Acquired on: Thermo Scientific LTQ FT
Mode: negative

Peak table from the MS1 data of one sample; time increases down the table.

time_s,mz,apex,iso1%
2409,1035.502,1.9e3,-
2411,605.281,4.5e3,36
2411,711.257,3.8e3,39
2414,329.234,2.7e3,-
2417,1160.554,6.2e3,58
2417,1266.532,2.9e3,-
2417,1082.537,2.3e3,-
2417,571.073,2.2e3,-
2417,1268.533,1.9e3,-
2417,1038.439,1.8e3,-
2419,462.911,1.0e4,-
2422,619.243,1.8e3,-
2424,464.908,4.7e3,-
2427,568.073,1.0e4,-
2429,551.215,5.8e3,32
2429,809.254,5.0e3,31
2429,395.112,3.2e3,-
2429,851.340,1.8e3,-
2432,921.510,1.7e4,47
2432,1141.482,6.6e3,60
2432,673.221,3.7e3,34
2432,567.243,3.5e3,35
2432,287.953,2.2e3,-
2434,499.256,1.6e4,25
2434,1035.503,1.3e4,46
2434,957.487,5.2e3,46
2434,453.250,5.0e3,29
2434,506.256,2.5e3,-
2434,881.348,2.0e3,54
2436,701.237,4.0e3,-
2436,491.288,2.0e3,-
2439,775.305,3.2e3,41
2439,276.921,2.6e3,-
2439,681.298,1.9e3,-
2442,578.278,6.3e3,50
2442,1062.554,5.2e3,51
2442,1111.559,3.7e3,-
2442,777.322,2.8e3,37
2442,703.320,2.4e3,-
2442,695.315,2.3e3,-
2444,531.182,2.6e3,-
2453,737.306,4.7e3,35
2453,530.899,3.1e3,-
2468,406.062,1.8e3,-
2476,342.172,3.7e3,27
2476,432.167,2.5e3,-
2481,981.533,6.6e3,49
2481,655.232,5.3e3,33
2483,448.117,1.9e3,-
2485,497.110,2.0e3,-
2488,729.262,6.3e3,42
2488,478.061,3.0e3,-
2493,1007.512,5.2e3,48
2498,881.350,6.3e3,45
2503,981.532,5.9e3,43
2512,597.254,1.0e4,27
2512,771.219,2.4e3,-
2512,665.242,1.8e3,-
2514,749.237,1.9e3,34
2519,945.458,2.1e3,57
2521,263.129,5.8e3,14
2521,309.135,5.2e3,-
2521,331.117,2.5e3,-
2521,483.099,2.1e3,38
2526,1007.511,4.3e3,56
2531,485.240,1.8e4,25
2531,417.167,7.4e3,19
2533,553.228,2.6e3,-
2535,304.113,2.5e3,-
2540,162.954,4.8e3,-
2540,445.245,3.8e3,-
2542,312.124,4.1e3,-
2542,675.325,2.2e3,-
2545,358.130,2.3e3,-
2547,728.387,4.2e3,-
2550,1164.586,1.0e4,56
2550,721.275,2.8e3,34
2554,1094.544,1.3e4,55
2554,1007.511,7.3e3,60
2554,491.287,3.2e3,-
2554,1162.532,2.2e3,-
2557,631.299,1.9e3,-
2564,515.120,4.5e3,29
2564,699.136,2.4e3,-
2569,1254.634,2.9e3,60
2569,929.442,2.1e3,59
2571,851.338,1.4e4,44
2571,805.332,1.4e4,42
2571,350.917,4.3e3,-
2571,873.319,2.8e3,45
2574,577.287,5.2e3,28
2578,703.263,2.0e3,-
2580,675.324,1.7e4,35
2580,386.161,9.0e3,24
2580,743.311,1.9e3,-
2580,1165.984,1.8e3,-
2583,539.250,1.8e4,28
2583,563.234,1.2e4,30
2583,495.260,5.5e3,-
2583,432.166,4.9e3,-
2583,790.354,2.6e3,-
2583,519.245,2.6e3,-
2583,759.219,2.5e3,-
2583,829.320,2.5e3,-
2583,1050.295,2.3e3,-
2583,282.900,1.9e3,-
2583,454.148,1.8e3,-
2585,607.237,3.2e3,-
2585,834.365,2.8e3,-
2587,527.249,8.3e3,28
2587,180.973,2.0e3,-
2589,1042.642,2.6e3,-
2590,426.134,2.6e3,-
2592,1470.949,1.1e4,-
2592,1470.280,7.7e3,102
2592,1462.939,6.3e3,-
2594,697.214,5.9e3,-
2594,444.088,4.2e3,-
2594,1137.663,3.0e3,-
2595,1041.641,5.5e3,-
2597,1470.610,1.3e4,65
2597,1462.273,6.7e3,-
2597,661.402,6.7e3,-
2598,1049.291,6.9e3,-
2598,223.495,5.5e3,-
2598,569.074,4.4e3,-
2598,728.274,3.6e3,-
2600,1469.942,4.6e3,-
2602,1463.269,7.3e3,-
2603,162.954,7.6e3,-
2605,160.957,1.1e4,-
2607,631.296,1.2e4,-
2611,967.509,7.6e3,64
2611,649.367,4.0e3,-
2612,483.223,6.6e3,-
2614,697.213,5.3e3,-
2616,1042.644,2.9e3,-
2624,1023.538,3.5e3,-
2624,242.944,2.5e3,-
2629,1474.292,3.5e3,-
2629,1456.952,2.4e3,-
2629,1474.955,2.4e3,-
2629,1471.284,1.8e3,-
2631,943.318,1.1e4,-
2631,1275.624,3.1e3,-
2633,677.152,2.1e3,-
2634,756.324,3.0e3,-
2636,615.266,4.4e3,35
2636,301.072,2.6e3,-
2639,675.324,7.4e3,31
2639,1122.534,2.5e3,-
2639,444.091,2.3e3,-
2641,180.973,2.3e3,-
2645,719.350,7.1e3,32
2647,631.298,2.1e3,-
2649,219.965,3.9e3,-
2649,571.240,3.8e3,-
2654,316.947,2.5e3,-
2654,795.370,2.0e3,-
2658,529.266,3.8e3,-
2663,703.262,6.6e3,43
2669,495.260,7.2e3,27
2672,607.237,4.7e3,-
2672,759.220,2.2e3,-
2672,174.956,2.2e3,-
2685,701.304,5.5e3,33
2685,673.252,2.8e3,-
2691,567.209,2.3e3,-
2694,719.350,3.8e3,49
2696,571.277,1.4e4,31
2696,637.248,1.2e4,36
2696,705.236,2.7e3,-
2696,836.361,2.2e3,42
2696,857.218,2.1e3,-
2698,1009.452,8.5e3,48
2700,1100.689,3.4e3,-
2700,276.921,2.5e3,-
2705,485.240,5.7e3,-
2705,221.963,2.6e3,-
2705,441.249,2.1e3,-
2709,761.325,3.4e3,-
2711,474.213,4.1e3,-
2711,1257.615,2.0e3,-
2716,571.241,1.2e4,33
2718,207.060,5.2e3,-
2718,527.251,2.3e3,-
2721,322.123,2.1e3,-
2723,180.973,1.9e3,-
2725,718.335,8.0e3,72
2725,1391.667,5.3e3,70
2725,752.329,2.2e3,-
2727,1345.667,2.6e3,-
2730,222.956,5.2e3,-
2730,448.116,2.0e3,-
2732,416.090,1.4e4,-
2735,418.905,2.0e3,-
2735,591.058,2.0e3,-
2737,717.299,3.1e3,28
2748,541.266,3.3e3,-
2753,613.251,8.3e3,29
